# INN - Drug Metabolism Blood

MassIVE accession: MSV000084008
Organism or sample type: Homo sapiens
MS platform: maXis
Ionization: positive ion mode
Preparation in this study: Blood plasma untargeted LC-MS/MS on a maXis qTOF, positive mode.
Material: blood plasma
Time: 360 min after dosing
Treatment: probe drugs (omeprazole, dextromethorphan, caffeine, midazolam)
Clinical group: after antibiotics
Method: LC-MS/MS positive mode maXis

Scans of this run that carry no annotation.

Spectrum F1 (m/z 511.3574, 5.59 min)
(140.0702) 5
(157.0995) 10
(163.1444) 6
(193.1843) 9
(197.1573) 6
(231.1558) 9
(236.0562) 8
(239.1300) 6
(256.2632) 5
(261.0544) 7
(281.1061) 5
(283.2611) 13
(284.2581) 5
(293.0556) 5
(301.0998) 5
(307.1740) 6
(347.2961) 6
(356.9889) 5
(359.3519) 5
(365.1765) 13
(389.0582) 10
(405.3740) 6
(421.2947) 6
(440.7422) 9
(441.2888) 6
(442.3018) 7
(454.2750) 7
(455.3328) 8
(467.3743) 6
(468.2860) 6
(477.3100) 7
(477.3387) 9
(505.4594) 5
(508.3067) 7
(508.4042) 13
(511.3590) 100

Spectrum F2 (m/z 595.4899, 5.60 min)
(141.1288) 9
(185.1169) 10
(195.1418) 10
(209.1535) 8
(211.1371) 9
(265.2181) 13
(277.2149) 32
(279.2339) 50
(280.2380) 14
(293.2502) 11
(295.2290) 12
(376.3650) 8
(389.3393) 16
(391.3662) 12
(403.3516) 13
(405.3655) 18
(419.3475) 11
(435.3475) 17
(447.3447) 14
(463.3369) 8
(539.4402) 14
(540.4584) 16
(541.4720) 9
(557.4604) 55
(558.4692) 17
(559.4684) 23
(561.4805) 14
(574.4668) 9
(575.4658) 100
(576.4727) 42
(577.4868) 29
(578.4807) 12
(579.4934) 9
(592.4632) 22
(593.4233) 22
(593.4771) 14

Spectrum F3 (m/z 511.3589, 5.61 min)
(111.1176) 12
(126.1391) 13
(137.1315) 8
(166.9892) 7
(171.1399) 10
(227.0296) 9
(231.1567) 9
(237.1420) 7
(239.1331) 7
(247.1702) 7
(256.2624) 26
(257.0106) 7
(258.8241) 9
(260.2167) 14
(281.1929) 9
(283.2633) 15
(310.8542) 7
(311.2835) 12
(343.2306) 11
(403.3865) 9
(416.3144) 7
(421.2488) 10
(432.3091) 9
(451.2084) 9
(452.9832) 7
(459.3136) 10
(459.4247) 17
(461.4372) 6
(465.2505) 10
(471.3426) 10
(472.3458) 11
(483.9077) 15
(496.4309) 7
(509.3228) 9
(509.3759) 10
(511.3630) 100

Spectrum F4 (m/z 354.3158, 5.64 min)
(77.0073) 21
(78.9995) 5
(79.0215) 7
(97.1046) 4
(103.0605) 6
(111.1144) 5
(113.0281) 7
(113.0798) 11
(117.0763) 8
(127.0967) 4
(128.0990) 6
(131.0903) 11
(136.0827) 5
(141.1027) 4
(145.1031) 6
(146.1922) 5
(147.0846) 10
(159.0264) 5
(165.1663) 6
(230.1416) 5
(251.2740) 13
(258.8602) 5
(267.2472) 8
(295.2819) 7
(303.2674) 6
(308.8988) 5
(313.2931) 18
(314.2940) 24
(324.3285) 5
(325.1983) 5
(331.3045) 100
(331.6975) 4
(332.3030) 16
(349.3318) 6
(351.2931) 5
(352.1731) 5

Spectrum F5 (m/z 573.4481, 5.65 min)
(97.1063) 23
(107.0880) 30
(129.0951) 19
(171.1037) 28
(173.1349) 30
(174.1379) 19
(183.1658) 19
(192.9809) 21
(229.1357) 19
(235.2128) 21
(251.2014) 26
(279.2314) 92
(280.2377) 22
(287.2255) 17
(325.2626) 22
(327.2599) 17
(365.2881) 22
(371.3234) 20
(385.3428) 39
(387.3119) 24
(402.3452) 19
(423.3276) 25
(448.3546) 21
(457.2443) 21
(461.3718) 24
(463.3711) 20
(518.4987) 24
(535.4078) 25
(535.4882) 18
(537.4314) 46
(553.4258) 27
(555.4415) 73
(557.4651) 100
(559.4734) 44
(571.4242) 35
(573.4552) 56

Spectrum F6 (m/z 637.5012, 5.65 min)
(137.0590) 6
(170.9982) 6
(184.0755) 5
(194.1180) 6
(217.0839) 4
(258.1194) 6
(277.1432) 4
(279.2333) 5
(285.0301) 6
(288.0672) 7
(355.1288) 6
(356.1852) 6
(359.2131) 6
(362.2375) 5
(383.2008) 4
(408.3153) 4
(440.2070) 5
(443.3605) 6
(465.3821) 4
(489.3462) 5
(515.3163) 5
(543.0597) 9
(594.3425) 8
(597.2124) 5
(598.4786) 6
(602.3809) 5
(608.6005) 4
(611.4013) 5
(617.3724) 5
(633.4709) 6
(633.9743) 8
(634.4731) 17
(635.2642) 4
(635.4324) 20
(635.4891) 14
(637.5020) 100

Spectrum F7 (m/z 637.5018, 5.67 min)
(155.1044) 6
(165.1015) 6
(184.0543) 4
(196.0284) 6
(243.0110) 7
(277.2198) 5
(293.2113) 6
(311.3017) 7
(312.2413) 7
(322.1411) 6
(343.1683) 7
(353.2821) 7
(360.1711) 5
(369.1669) 5
(373.2150) 7
(375.1463) 6
(381.3050) 6
(388.2419) 5
(423.2288) 5
(459.3881) 4
(469.1619) 6
(473.3575) 4
(497.2589) 5
(505.3786) 6
(569.3231) 6
(575.3945) 6
(585.2764) 5
(586.1029) 5
(590.3648) 7
(597.4285) 7
(600.9142) 5
(607.9725) 5
(634.3792) 8
(634.4375) 10
(635.4826) 42
(637.5010) 100

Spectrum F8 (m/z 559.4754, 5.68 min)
(75.9993) 9
(95.0849) 16
(121.1020) 10
(162.8997) 10
(173.1358) 10
(205.1969) 11
(209.1542) 12
(217.1151) 11
(229.9238) 11
(235.0098) 10
(254.1166) 11
(279.1378) 21
(283.1836) 23
(283.8004) 10
(285.7185) 13
(291.2346) 18
(303.2328) 20
(335.0087) 9
(337.2520) 10
(345.2641) 13
(363.3353) 9
(387.3184) 9
(388.3575) 9
(401.3423) 10
(407.3479) 10
(441.3569) 11
(480.3925) 11
(495.4208) 14
(496.2617) 10
(505.4342) 10
(530.3505) 11
(539.4304) 15
(541.4613) 27
(542.4506) 11
(557.4530) 100
(559.4736) 66

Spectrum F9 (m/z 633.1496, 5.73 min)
(191.9968) 2
(225.0148) 3
(225.0406) 3
(226.0479) 2
(228.0294) 4
(229.0104) 3
(239.0899) 2
(252.9603) 2
(256.9317) 2
(288.0142) 2
(295.0931) 2
(299.0795) 3
(305.2219) 2
(324.1738) 2
(330.1686) 2
(333.1187) 3
(337.1317) 2
(338.2288) 2
(355.0691) 3
(356.0699) 7
(357.0778) 6
(358.0756) 2
(371.1084) 3
(372.1059) 4
(373.0955) 4
(374.1073) 4
(375.1166) 2
(431.0860) 4
(447.1183) 5
(536.9017) 2
(595.4721) 2
(599.4920) 2
(615.5057) 3
(631.3760) 7
(631.4420) 4
(633.1510) 100

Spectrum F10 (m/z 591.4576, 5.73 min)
(83.0863) 6
(121.1036) 8
(135.0454) 5
(135.1214) 7
(139.1119) 8
(139.1470) 6
(165.1295) 6
(169.1233) 7
(185.1530) 5
(277.2139) 11
(278.2136) 8
(279.2304) 21
(281.2514) 5
(311.2161) 12
(339.2501) 30
(340.2514) 8
(355.0623) 9
(375.3643) 8
(391.3607) 14
(401.3530) 5
(403.3524) 14
(405.3767) 16
(417.3768) 7
(421.3627) 6
(435.3430) 12
(557.4606) 8
(558.4716) 7
(559.4720) 30
(560.4781) 11
(575.4259) 6
(575.4670) 27
(576.4702) 8
(577.4792) 30
(588.5589) 9
(589.4434) 14
(591.4577) 100

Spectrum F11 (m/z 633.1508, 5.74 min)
(151.0260) 2
(179.0511) 2
(223.0674) 4
(224.0814) 2
(225.0464) 3
(225.1065) 2
(226.0592) 4
(227.0388) 4
(273.1060) 2
(277.1802) 3
(301.0575) 2
(302.0662) 3
(331.1045) 5
(332.1063) 4
(333.1705) 2
(339.1463) 2
(345.1086) 2
(355.0960) 3
(355.2215) 3
(355.2505) 3
(356.0694) 6
(357.0687) 5
(358.0784) 4
(371.1107) 5
(373.0972) 11
(374.0928) 3
(439.3727) 3
(503.2609) 3
(572.3489) 2
(595.3414) 3
(597.4148) 3
(615.4813) 3
(630.5563) 4
(631.3671) 3
(631.4620) 12
(633.1524) 100

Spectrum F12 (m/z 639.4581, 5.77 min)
(191.0699) 1
(211.1477) 1
(306.0952) 5
(307.1090) 1
(323.1012) 4
(324.2125) 1
(341.1173) 2
(341.2100) 1
(343.2220) 2
(344.1375) 1
(353.1095) 1
(353.2908) 2
(354.3215) 1
(357.1983) 1
(358.8525) 2
(359.2158) 16
(360.2214) 4
(361.2314) 14
(362.2288) 1
(391.3283) 1
(448.1129) 2
(549.8611) 1
(568.1596) 2
(579.1474) 1
(599.2482) 1
(605.2572) 2
(606.2328) 1
(620.4119) 1
(621.4445) 2
(632.6016) 1
(636.3892) 1
(636.4621) 1
(636.4913) 1
(637.4448) 12
(637.5071) 2
(639.4587) 100

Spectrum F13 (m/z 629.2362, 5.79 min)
(129.9840) 6
(171.0130) 5
(173.1532) 6
(199.0088) 9
(219.2159) 5
(237.1189) 6
(279.2286) 7
(289.2445) 7
(299.0639) 8
(299.1116) 8
(327.0893) 5
(331.1025) 100
(331.2739) 6
(332.1054) 8
(333.1004) 9
(334.0495) 6
(343.0579) 8
(343.1022) 44
(344.1056) 13
(351.1830) 6
(355.0634) 7
(371.1053) 7
(372.1037) 5
(393.3788) 7
(403.2120) 6
(432.0208) 5
(452.9818) 7
(461.3613) 5
(462.3875) 5
(491.3880) 6
(497.4462) 4
(613.3679) 6
(626.6437) 5
(627.3397) 6
(627.4075) 6
(629.2366) 69

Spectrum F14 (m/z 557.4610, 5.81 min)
(91.0554) 11
(93.0721) 11
(95.0857) 16
(109.1005) 13
(111.1010) 11
(121.1025) 18
(143.0821) 14
(143.1098) 14
(157.0810) 12
(161.1326) 11
(167.1419) 11
(211.1460) 12
(220.1417) 14
(238.2240) 11
(241.1992) 13
(275.2630) 13
(283.2652) 12
(300.2363) 14
(305.2457) 12
(307.2694) 19
(333.2782) 11
(375.2568) 13
(384.2655) 12
(401.3784) 13
(419.3473) 19
(443.3412) 13
(456.3601) 13
(475.3689) 16
(483.1994) 12
(519.4708) 11
(539.3531) 18
(539.4410) 16
(554.4219) 24
(554.8885) 14
(555.3754) 36
(557.4592) 100

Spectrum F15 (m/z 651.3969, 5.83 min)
(107.0848) 7
(155.0681) 9
(169.0298) 7
(170.9958) 7
(184.0772) 7
(213.1535) 7
(219.0704) 8
(223.0197) 10
(299.1004) 7
(316.2510) 7
(337.1346) 7
(343.1458) 10
(358.3648) 9
(365.0754) 8
(371.1446) 7
(371.1734) 23
(373.1829) 18
(389.1778) 7
(391.1372) 10
(391.2025) 28
(392.1984) 9
(393.1912) 10
(422.1542) 8
(435.3615) 7
(475.3456) 7
(492.3277) 8
(577.5068) 12
(595.0303) 8
(609.5135) 11
(613.4208) 7
(615.4354) 8
(619.4113) 10
(648.4586) 18
(649.4308) 13
(649.5294) 10
(651.4016) 100

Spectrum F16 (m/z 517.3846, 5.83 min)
(90.0588) 9
(111.0456) 5
(121.0111) 9
(227.2031) 6
(239.1593) 17
(277.2075) 8
(292.0996) 5
(293.1345) 9
(303.2214) 6
(317.2065) 6
(321.2336) 9
(361.1642) 8
(419.3445) 10
(473.7293) 9
(485.4083) 4
(490.3044) 9
(501.3168) 8
(501.4290) 5
(503.4601) 7
(515.3733) 21
(517.3886) 100

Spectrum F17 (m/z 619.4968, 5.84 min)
(337.2341) 15
(338.2419) 2
(339.2500) 15
(340.2520) 3
(540.0043) 3
(616.4681) 2
(617.4760) 100
(619.4906) 45

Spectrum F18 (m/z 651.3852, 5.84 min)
(90.0324) 33
(155.1026) 24
(165.0303) 21
(181.0791) 21
(205.0164) 18
(216.9781) 18
(239.1186) 21
(285.1450) 22
(286.1007) 26
(341.1129) 23
(343.1195) 19
(354.1805) 20
(371.1750) 100
(373.1660) 70
(377.2117) 19
(389.1949) 28
(391.1979) 92
(392.2022) 24
(393.1912) 60
(402.7235) 21
(470.3567) 23
(474.2790) 20
(491.2993) 23
(537.3660) 18
(544.3585) 19
(557.4475) 22
(588.5101) 20
(614.4408) 18
(619.3888) 30
(619.4249) 37
(633.4071) 20
(635.4005) 21
(648.3903) 34
(648.4468) 28
(649.4727) 25
(649.5128) 19

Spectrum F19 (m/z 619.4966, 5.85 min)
(337.2327) 16
(338.2401) 3
(339.2493) 14
(340.2507) 3
(475.9962) 2
(477.9944) 3
(540.0053) 7
(616.4681) 3
(617.4764) 100
(619.4894) 82

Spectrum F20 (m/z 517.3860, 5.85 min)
(80.9504) 2
(163.1461) 3
(195.0993) 2
(239.1948) 1
(249.1562) 4
(269.1724) 2
(365.7941) 1
(378.1680) 1
(406.3844) 2
(422.0430) 2
(438.9191) 1
(453.3661) 1
(459.8274) 2
(475.3915) 1
(478.3488) 2
(479.4362) 2
(481.3262) 1
(482.4139) 1
(483.4533) 3
(495.8518) 2
(511.9451) 1
(514.3017) 1
(515.3493) 2
(515.3993) 4
(517.3871) 100

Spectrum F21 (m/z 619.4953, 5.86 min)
(290.9244) 3
(337.2356) 13
(339.2499) 18
(340.2546) 2
(393.9815) 2
(413.9714) 2
(477.9896) 2
(540.0044) 9
(616.4547) 3
(617.4769) 100
(619.4910) 92

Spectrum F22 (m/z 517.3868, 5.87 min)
(102.0773) 2
(119.0893) 1
(157.1243) 3
(161.0984) 2
(184.0724) 3
(195.0991) 2
(239.1225) 3
(239.1636) 1
(278.2162) 2
(287.8862) 1
(293.2028) 4
(299.2565) 2
(314.9335) 2
(341.3126) 1
(352.1136) 2
(375.3258) 2
(423.0957) 2
(454.3440) 1
(459.3344) 2
(461.4222) 3
(473.4171) 2
(479.2759) 2
(481.3356) 5
(482.3277) 3
(484.3910) 2
(499.4523) 2
(503.4170) 2
(504.4155) 2
(511.0414) 2
(514.3169) 2
(515.2231) 3
(515.3852) 3
(517.3860) 100

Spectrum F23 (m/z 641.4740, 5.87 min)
(93.0716) 9
(125.1290) 9
(126.0575) 10
(161.1350) 12
(163.0693) 9
(207.1599) 11
(210.9923) 9
(283.2578) 10
(337.1946) 10
(342.2342) 9
(343.2255) 9
(359.2112) 29
(361.2348) 42
(362.2282) 19
(363.2336) 12
(391.2050) 12
(405.3774) 11
(413.2762) 9
(414.4714) 10
(429.3975) 11
(443.3388) 9
(447.1184) 9
(447.9090) 9
(471.3457) 13
(501.3921) 9
(523.1283) 9
(541.6251) 13
(583.2073) 9
(599.4516) 10
(603.5063) 14
(605.4543) 12
(609.9780) 11
(621.4392) 10
(639.3958) 15
(639.4590) 71
(641.4731) 100

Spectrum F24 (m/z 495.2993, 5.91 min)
(117.9609) 2
(131.0889) 5
(155.1469) 3
(171.0123) 4
(179.7868) 3
(180.8523) 3
(181.0133) 4
(184.0705) 3
(189.0036) 5
(197.0780) 4
(289.7871) 3
(299.1645) 4
(318.7935) 3
(337.1544) 4
(347.0321) 2
(352.3004) 3
(359.3454) 3
(361.7978) 2
(373.2675) 4
(385.1915) 2
(447.8151) 4
(459.4322) 8
(461.4372) 4
(477.3890) 4
(479.2647) 2
(479.4218) 3
(492.3257) 2
(492.4770) 5
(493.1764) 2
(493.2266) 7
(493.3552) 4
(495.2993) 100

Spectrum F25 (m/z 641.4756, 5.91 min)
(125.9765) 5
(155.1049) 5
(162.9056) 3
(163.1534) 4
(288.2749) 4
(300.9330) 4
(301.1296) 4
(332.1818) 4
(337.1322) 3
(341.8144) 4
(348.1404) 4
(357.0692) 3
(359.2069) 7
(359.2641) 5
(360.3110) 4
(361.2346) 46
(362.2322) 16
(363.2500) 4
(364.1831) 5
(467.3436) 3
(479.4196) 3
(495.2932) 5
(502.3230) 4
(528.4605) 4
(533.9743) 4
(537.2202) 4
(557.4604) 5
(564.3353) 3
(581.3663) 4
(600.4410) 3
(604.3847) 3
(622.5532) 4
(623.1166) 4
(639.3804) 6
(639.4614) 44
(641.4705) 100

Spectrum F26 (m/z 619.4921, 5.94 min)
(337.2354) 4
(338.2372) 2
(339.2504) 30
(340.2572) 4
(341.2548) 1
(393.9712) 1
(475.9877) 1
(477.9852) 1
(540.0024) 2
(617.4758) 37
(619.4907) 100

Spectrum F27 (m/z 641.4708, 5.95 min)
(149.1351) 3
(187.0048) 2
(217.0761) 3
(224.0665) 2
(226.0102) 2
(237.1859) 2
(281.2351) 3
(284.2701) 3
(306.2507) 3
(316.6562) 3
(320.1338) 3
(325.2083) 3
(336.8719) 3
(338.1855) 2
(341.3081) 3
(343.1350) 2
(359.2251) 2
(361.1678) 3
(361.2324) 52
(362.2368) 8
(363.2405) 3
(365.1694) 2
(382.1194) 3
(427.7578) 2
(438.1969) 2
(469.3536) 2
(473.4012) 2
(477.3214) 2
(497.3541) 2
(551.8660) 2
(602.4157) 3
(638.4335) 4
(638.4782) 4
(639.4023) 13
(639.4559) 16
(641.4727) 100

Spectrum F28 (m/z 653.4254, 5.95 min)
(157.9861) 9
(167.1445) 6
(173.0110) 5
(178.9989) 5
(196.8678) 5
(199.0659) 5
(211.0595) 5
(217.0805) 5
(253.0668) 6
(263.2353) 12
(269.1103) 5
(271.0875) 5
(281.2461) 7
(299.2595) 14
(371.1731) 21
(372.1810) 11
(373.1915) 26
(374.1919) 11
(375.1851) 12
(376.1816) 7
(390.9643) 5
(391.1971) 100
(392.2042) 24
(393.1985) 64
(394.2125) 14
(409.2338) 5
(561.4649) 5
(597.3766) 7
(617.4081) 5
(619.4175) 10
(619.4735) 6
(620.4324) 6
(621.4472) 8
(649.4111) 5
(651.4191) 30
(653.4313) 50

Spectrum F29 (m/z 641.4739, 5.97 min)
(170.1907) 2
(188.1157) 2
(217.0799) 4
(218.0262) 3
(277.2454) 3
(279.8276) 3
(281.2576) 2
(283.2631) 3
(284.8138) 3
(313.2109) 3
(326.2156) 2
(359.2049) 5
(360.2210) 8
(361.2332) 58
(361.3304) 2
(362.2422) 5
(364.1634) 3
(365.2198) 3
(384.3369) 2
(405.3724) 3
(406.1829) 3
(409.2418) 4
(415.8849) 2
(431.3172) 2
(441.7382) 4
(446.8955) 2
(471.1264) 3
(481.1258) 2
(525.1352) 2
(607.4893) 3
(618.7357) 3
(620.4094) 5
(638.3005) 2
(639.4540) 14
(639.6188) 3
(641.4759) 100

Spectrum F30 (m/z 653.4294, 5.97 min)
(202.0438) 3
(203.0404) 4
(213.7984) 5
(229.0756) 3
(230.0447) 5
(283.2570) 3
(299.2520) 6
(302.0989) 3
(329.1472) 3
(357.1547) 3
(371.1773) 10
(372.1731) 4
(373.1882) 27
(373.4120) 4
(374.1905) 7
(375.2010) 3
(377.1845) 4
(389.1892) 5
(391.1995) 100
(392.1970) 13
(393.1325) 3
(393.1978) 25
(394.1927) 5
(395.1874) 7
(399.2354) 4
(447.7144) 3
(502.4605) 3
(589.3912) 4
(604.5043) 4
(617.4269) 12
(619.4284) 3
(620.4319) 5
(621.4467) 3
(622.4433) 3
(651.3964) 6
(653.4243) 21

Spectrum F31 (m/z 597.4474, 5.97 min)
(97.1018) 14
(114.0647) 4
(125.0968) 6
(149.1327) 5
(165.1293) 5
(171.1011) 13
(185.1276) 4
(193.1577) 8
(203.1315) 13
(209.1570) 5
(225.0863) 5
(245.1960) 5
(245.2252) 5
(263.2360) 22
(279.2366) 9
(281.2510) 24
(282.2576) 8
(297.2424) 6
(297.2710) 5
(299.2570) 23
(300.2632) 5
(319.2236) 5
(377.3737) 5
(393.3713) 8
(405.3597) 7
(413.3374) 4
(537.0015) 4
(559.4658) 10
(561.4875) 11
(562.4917) 21
(577.4830) 17
(579.4955) 38
(580.4996) 14
(594.4688) 10
(595.4305) 15
(597.4498) 100

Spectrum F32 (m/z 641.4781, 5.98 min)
(157.0585) 2
(182.8912) 2
(198.8573) 2
(217.1404) 2
(280.1567) 2
(283.2661) 3
(290.9614) 2
(296.3374) 3
(298.2750) 3
(306.9490) 2
(325.2077) 4
(341.1600) 2
(344.2212) 2
(359.2611) 2
(361.2369) 27
(362.2268) 3
(368.1236) 2
(398.3657) 2
(405.1706) 2
(415.1217) 4
(495.4660) 2
(498.3640) 3
(498.8163) 2
(550.3483) 2
(557.1287) 2
(571.0475) 3
(579.4962) 2
(599.4025) 3
(603.4389) 2
(638.4192) 2
(638.4676) 4
(639.2857) 3
(639.3286) 4
(639.4042) 5
(639.4564) 26
(641.4728) 100

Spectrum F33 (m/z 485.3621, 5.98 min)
(136.0479) 2
(151.1131) 3
(167.1458) 3
(169.0454) 3
(171.0130) 2
(174.0816) 2
(197.0681) 2
(201.9959) 3
(208.8927) 2
(218.9162) 2
(267.1171) 3
(268.2877) 3
(285.1072) 2
(297.1001) 2
(311.1501) 2
(326.2889) 2
(344.7405) 3
(352.0041) 4
(353.7633) 3
(382.3696) 3
(385.4189) 2
(393.3030) 2
(422.2494) 2
(422.3994) 2
(427.2328) 2
(429.0229) 2
(431.3885) 2
(441.3091) 3
(441.7186) 2
(464.0862) 3
(466.4375) 2
(468.3542) 2
(483.1892) 3
(483.3228) 3
(483.3747) 2
(485.3605) 100

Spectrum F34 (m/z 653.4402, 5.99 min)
(112.9896) 5
(170.9970) 5
(179.1927) 6
(199.0259) 6
(213.1754) 4
(219.2141) 5
(227.1220) 6
(230.0404) 4
(245.2299) 8
(247.8916) 6
(249.0396) 5
(253.7761) 5
(258.1120) 4
(263.2442) 6
(269.0834) 5
(278.1822) 5
(281.2486) 13
(283.0551) 5
(283.0846) 6
(285.0820) 6
(321.1363) 5
(371.1673) 14
(372.1617) 6
(373.1870) 28
(374.1945) 11
(375.1845) 5
(389.1752) 9
(390.1877) 5
(391.2010) 100
(392.1991) 26
(393.1900) 45
(394.1875) 7
(496.6800) 5
(541.4599) 6
(649.7362) 5
(651.4227) 7

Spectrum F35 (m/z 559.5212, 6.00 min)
(95.0857) 6
(135.0842) 6
(149.1285) 6
(165.1286) 6
(173.1512) 9
(185.1551) 7
(191.0075) 5
(191.1431) 5
(224.1123) 8
(263.2284) 6
(265.2195) 6
(267.1159) 5
(275.2068) 7
(278.2278) 7
(293.2514) 7
(315.2320) 7
(329.1292) 5
(337.1667) 5
(339.9991) 8
(387.3256) 7
(394.0627) 7
(405.3688) 8
(427.3418) 8
(447.4171) 7
(463.3783) 6
(515.4711) 7
(524.4505) 7
(525.4696) 13
(527.4687) 7
(542.4497) 9
(545.4945) 8
(556.4390) 10
(557.1917) 7
(557.3965) 11
(557.4537) 12
(559.5208) 100

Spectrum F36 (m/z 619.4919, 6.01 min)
(229.9213) 1
(247.9310) 1
(267.9430) 1
(269.9345) 1
(274.9285) 1
(288.9341) 1
(290.9290) 1
(311.9553) 1
(316.9470) 1
(331.9574) 1
(337.2361) 4
(338.2393) 1
(339.2501) 20
(340.2525) 3
(341.2588) 1
(349.9590) 1
(353.9483) 1
(413.9765) 2
(455.9859) 1
(475.9871) 1
(477.9857) 2
(540.0068) 6
(558.0173) 2
(616.4504) 1
(616.5291) 1
(617.3517) 1
(617.4772) 22
(619.4904) 100

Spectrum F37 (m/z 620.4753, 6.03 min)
(188.0072) 2
(197.0897) 2
(212.9215) 3
(221.9352) 3
(227.9323) 4
(269.9417) 4
(288.9319) 4
(289.9421) 4
(290.9434) 3
(303.2239) 3
(331.9501) 2
(336.9514) 3
(337.2397) 11
(338.2364) 3
(339.2512) 100
(340.2013) 3
(340.2543) 13
(349.9666) 3
(371.9654) 3
(393.9706) 3
(394.9712) 3
(415.9746) 6
(445.3699) 2
(455.9847) 9
(475.9916) 5
(477.9830) 5
(521.3580) 4
(540.0071) 32
(541.0062) 9
(558.0106) 4
(603.3322) 2
(612.2294) 2
(617.4739) 60
(618.3839) 3
(618.4308) 6
(618.4805) 29

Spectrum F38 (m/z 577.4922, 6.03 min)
(80.9536) 9
(111.1149) 19
(137.1290) 11
(171.1023) 15
(177.1606) 11
(185.1145) 9
(189.1640) 16
(243.2080) 15
(263.2413) 15
(268.9441) 10
(277.2242) 10
(279.2373) 18
(318.7760) 12
(333.2498) 10
(391.3517) 28
(403.3492) 14
(405.3772) 22
(425.2426) 13
(448.3597) 15
(473.4066) 11
(509.1762) 11
(513.4500) 10
(523.4520) 20
(539.4347) 11
(541.4563) 14
(542.4650) 14
(557.4582) 16
(558.4551) 11
(559.4717) 100
(560.4795) 29
(561.4852) 31
(562.4877) 15
(574.4969) 11
(575.4205) 26
(575.4678) 42
(575.5150) 23

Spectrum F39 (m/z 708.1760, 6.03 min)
(114.0659) 32
(122.1176) 35
(166.0055) 29
(201.1611) 38
(284.0434) 29
(306.0081) 24
(341.2097) 29
(349.3059) 27
(355.0739) 42
(356.0676) 94
(357.0733) 25
(361.2317) 46
(373.1143) 30
(380.3117) 27
(388.8405) 24
(393.1519) 52
(446.1260) 45
(447.1117) 39
(505.8145) 41
(539.9783) 29
(555.1613) 29
(579.4470) 25
(597.4606) 29
(601.1192) 23
(631.3794) 25
(642.4775) 27
(643.4260) 100
(646.3687) 31
(646.4315) 34
(668.4845) 24
(673.3958) 53
(677.4437) 33
(704.4643) 31
(704.8207) 27
(705.5204) 27
(706.5178) 37

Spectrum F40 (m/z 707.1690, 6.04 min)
(80.9514) 1
(91.0612) 1
(223.0666) 2
(228.0263) 1
(251.1375) 1
(267.9962) 1
(269.8638) 2
(283.0484) 2
(285.0123) 3
(299.0789) 1
(343.0103) 2
(355.0700) 5
(356.0730) 3
(357.0705) 4
(361.2304) 2
(371.0259) 1
(371.1003) 3
(372.1031) 2
(373.1055) 3
(375.1027) 1
(385.2988) 1
(412.1772) 1
(429.0810) 2
(430.0936) 3
(431.0891) 5
(433.0861) 1
(445.1212) 1
(446.1216) 2
(447.1195) 3
(505.1039) 1
(669.2775) 1
(677.5856) 1
(703.4678) 1
(704.9084) 1
(705.5400) 1
(707.1682) 100
